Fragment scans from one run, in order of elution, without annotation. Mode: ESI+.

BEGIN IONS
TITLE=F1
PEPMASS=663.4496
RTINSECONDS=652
327.0763 8
383.1381 19
439.1989 41
495.2605 100
496.2635 22
496.2874 5
551.3213 96
552.2965 2
552.3268 23
607.3817 73
608.3818 3
663.4427 57
END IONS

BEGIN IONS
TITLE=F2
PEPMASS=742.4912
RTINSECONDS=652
80.0511 100
439.2025 7
495.2653 26
551.3268 31
607.3890 39
663.4502 72
742.4902 54
END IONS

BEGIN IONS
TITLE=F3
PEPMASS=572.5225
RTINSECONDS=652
60.0465 5
95.0839 2
252.2668 5
254.2767 4
264.2685 19
265.2502 5
272.2575 6
282.2756 44
300.2838 14
314.2698 2
318.2959 3
518.4911 10
536.4912 21
554.5073 100
555.4091 2
572.5168 49
END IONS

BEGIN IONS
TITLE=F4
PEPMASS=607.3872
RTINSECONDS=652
264.2636 4
282.2841 2
327.0751 10
383.1380 27
439.1978 34
439.2308 2
495.2642 100
551.3238 54
589.4861 4
607.3845 57
END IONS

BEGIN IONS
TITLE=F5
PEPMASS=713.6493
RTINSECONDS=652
105.0700 5
327.0768 10
355.3002 4
383.1083 2
383.1407 28
384.3247 24
401.3531 13
414.3727 50
431.3987 20
439.2027 53
495.2643 98
551.3242 39
607.3655 6
607.3893 12
663.4464 3
663.4734 3
695.6400 100
713.6498 16
END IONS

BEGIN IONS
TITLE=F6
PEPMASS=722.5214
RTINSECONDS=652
60.0835 5
383.1439 2
414.3717 3
439.2034 11
495.2623 42
551.3248 43
607.3906 52
663.4479 88
664.4633 3
720.2212 2
722.5223 100
END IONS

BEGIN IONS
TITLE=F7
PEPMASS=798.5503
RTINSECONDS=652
91.0555 5
121.0867 3
136.0202 4
136.0633 2
136.0787 4
136.1119 100
495.2359 2
495.2586 8
551.3363 13
607.3832 10
663.4224 5
663.4542 26
685.3749 4
685.4146 35
685.4469 21
685.4774 9
798.5405 14
END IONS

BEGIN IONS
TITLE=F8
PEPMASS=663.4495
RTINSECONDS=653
327.0762 10
383.1382 22
439.1996 45
440.2061 2
495.2600 99
496.2641 33
496.2913 3
551.3224 100
552.3311 17
607.3831 78
608.3896 4
663.4444 54
END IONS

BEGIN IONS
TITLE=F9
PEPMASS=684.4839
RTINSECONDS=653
327.0788 26
383.1382 62
384.3223 9
401.3546 7
439.2036 88
495.2632 100
497.2766 7
498.2708 17
499.2784 10
551.3253 11
554.3334 8
555.3353 12
611.3832 7
611.4087 12
648.6285 7
666.4568 10
666.5857 23
667.4604 77
END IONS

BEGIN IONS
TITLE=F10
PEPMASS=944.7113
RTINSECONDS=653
495.2681 14
551.3255 23
554.5022 2
607.3851 43
663.4512 100
664.4456 5
665.4594 2
685.4294 3
944.7151 5
END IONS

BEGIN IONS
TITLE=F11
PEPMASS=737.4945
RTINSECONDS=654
74.0977 100
75.1023 10
495.2708 8
496.2701 10
551.3242 14
552.3120 8
552.3411 5
594.5186 5
607.3884 14
608.3776 7
608.3995 18
663.4377 15
664.4453 27
664.4807 18
719.5393 7
735.6312 56
735.6742 12
END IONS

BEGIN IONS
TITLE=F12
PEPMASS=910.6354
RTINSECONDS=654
83.0869 3
109.0268 3
111.1196 5
127.0413 3
145.0501 6
225.2239 9
248.1473 6
345.3088 9
369.2632 63
370.2705 7
387.2765 100
663.4461 23
713.5353 7
713.5618 20
731.5566 46
737.6428 7
875.7167 11
910.6445 61
END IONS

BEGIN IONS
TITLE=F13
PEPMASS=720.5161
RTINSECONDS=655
299.2548 9
356.3110 6
384.3084 7
385.3243 34
386.3308 9
401.3480 10
402.3304 5
402.3582 9
403.3517 9
403.3655 5
523.4683 19
551.3129 7
554.5163 5
663.4566 10
667.6045 100
685.5969 12
685.6251 9
703.6247 48
END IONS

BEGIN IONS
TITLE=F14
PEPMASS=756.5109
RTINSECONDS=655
80.0512 20
94.0661 20
383.1302 18
383.1573 3
383.1768 3
439.1964 49
495.2635 100
551.3273 58
580.5739 3
607.3772 12
607.4060 13
607.4335 3
663.4573 33
738.6013 10
END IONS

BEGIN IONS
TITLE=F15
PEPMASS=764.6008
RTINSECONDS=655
100.1140 3
102.0918 3
102.1287 100
439.2048 2
495.2654 10
551.3094 2
551.3374 7
575.5043 5
607.3892 7
608.4001 2
663.4502 18
663.4824 3
664.4877 6
747.5183 2
END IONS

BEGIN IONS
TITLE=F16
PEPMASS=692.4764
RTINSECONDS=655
184.0707 83
439.1934 14
495.2568 43
495.4615 20
537.4572 8
537.5004 11
551.3071 8
551.3340 43
551.4589 13
551.4821 28
551.5181 18
607.3890 69
656.6255 11
663.4480 100
674.6378 14
674.7001 11
675.6727 20
692.4861 30
END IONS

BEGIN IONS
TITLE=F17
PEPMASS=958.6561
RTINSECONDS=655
251.1845 37
279.1800 27
296.2052 100
296.2602 3
495.2803 2
551.3326 4
572.5057 2
607.3916 24
663.4495 56
664.4504 3
680.4872 2
END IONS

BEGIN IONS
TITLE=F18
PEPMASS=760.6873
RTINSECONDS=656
381.3816 2
384.3254 30
401.3534 21
665.5945 100
666.5913 3
675.6490 2
675.6873 4
683.6072 18
683.6395 2
696.6619 2
697.6450 9
701.6096 61
END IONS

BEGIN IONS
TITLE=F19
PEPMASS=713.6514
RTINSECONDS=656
105.0702 3
276.2653 4
353.2840 3
384.3254 29
401.3490 20
414.3682 38
431.3989 21
695.6340 100
713.6445 28
END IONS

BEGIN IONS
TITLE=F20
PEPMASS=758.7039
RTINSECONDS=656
105.0671 3
355.3055 8
367.2965 3
384.3211 24
386.3394 13
386.3550 3
401.3505 22
414.3521 2
414.3784 36
431.3799 2
431.4006 10
663.5607 4
695.6384 100
695.6958 8
701.6317 4
713.6547 23
713.6919 8
758.6932 5
END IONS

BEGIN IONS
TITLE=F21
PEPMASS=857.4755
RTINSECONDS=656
116.9677 10
134.9763 4
194.1210 3
195.0362 100
401.3677 4
414.3737 5
686.4659 3
857.4864 33
END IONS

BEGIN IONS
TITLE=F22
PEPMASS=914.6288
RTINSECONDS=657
195.0378 4
207.1544 8
235.1527 16
252.1790 19
495.2578 6
551.3100 4
551.3221 7
551.3547 4
607.3835 22
607.4191 9
663.4477 100
680.4668 12
914.6209 7
END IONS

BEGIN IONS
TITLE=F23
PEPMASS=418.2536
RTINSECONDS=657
46.0682 49
55.0580 5
101.0621 15
111.0446 36
129.0554 33
147.1197 9
183.1022 17
201.1119 54
311.1553 13
383.3793 43
401.2147 100
END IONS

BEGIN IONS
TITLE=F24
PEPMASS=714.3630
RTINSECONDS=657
147.0804 7
381.3971 10
384.3259 22
385.3290 26
401.3489 8
401.3746 5
402.3579 8
411.4358 14
414.3747 16
415.3601 11
415.3810 27
431.4048 6
432.4096 12
675.6422 6
675.6778 7
695.6404 7
696.6151 38
696.6473 100
END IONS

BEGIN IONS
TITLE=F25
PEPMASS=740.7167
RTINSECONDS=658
364.3590 11
381.3597 3
381.3864 28
551.4772 3
645.5781 5
645.6218 100
663.6416 38
667.6616 3
677.6845 10
681.6521 93
695.6738 2
695.7024 5
705.5263 7
705.5999 8
END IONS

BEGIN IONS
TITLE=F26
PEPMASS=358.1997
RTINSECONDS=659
46.0689 100
73.0304 5
80.0529 86
191.1022 15
341.0890 89
END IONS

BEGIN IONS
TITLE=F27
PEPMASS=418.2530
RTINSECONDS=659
46.0686 47
55.0574 11
83.0516 3
101.0588 13
111.0453 52
119.0504 3
129.0560 39
183.0996 18
201.1120 84
311.1609 5
329.1487 8
329.1635 3
401.2135 100
401.2393 29
END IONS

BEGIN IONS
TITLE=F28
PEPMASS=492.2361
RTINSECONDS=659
91.0553 8
105.0696 27
107.0498 34
121.0664 17
133.0649 43
145.0650 26
147.0803 14
159.0804 15
163.0754 76
189.0911 17
207.1002 14
237.0983 9
249.0938 8
263.1007 8
307.1334 9
325.1487 14
457.2069 21
492.2313 100
END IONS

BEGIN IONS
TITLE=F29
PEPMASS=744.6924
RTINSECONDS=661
80.0536 3
105.0745 2
384.3316 19
386.3393 34
401.3496 13
403.3684 11
414.3840 2
431.3834 3
589.5014 2
663.5612 3
667.6082 100
685.5735 3
685.6213 31
685.6663 2
695.6165 3
726.5536 2
726.6115 6
744.6952 20
END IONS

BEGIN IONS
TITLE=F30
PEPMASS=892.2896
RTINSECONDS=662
221.0839 18
295.0953 15
341.0071 5
341.0201 11
355.0709 100
371.0752 17
371.1065 37
386.3266 6
414.3758 42
429.0864 43
503.1161 33
519.1298 27
614.2332 29
815.2014 8
815.2296 8
END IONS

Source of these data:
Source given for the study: unidentified soil organisms
MS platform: TripleTOF 5600
Run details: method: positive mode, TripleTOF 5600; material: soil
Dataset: Nitrogen deposition soil samples
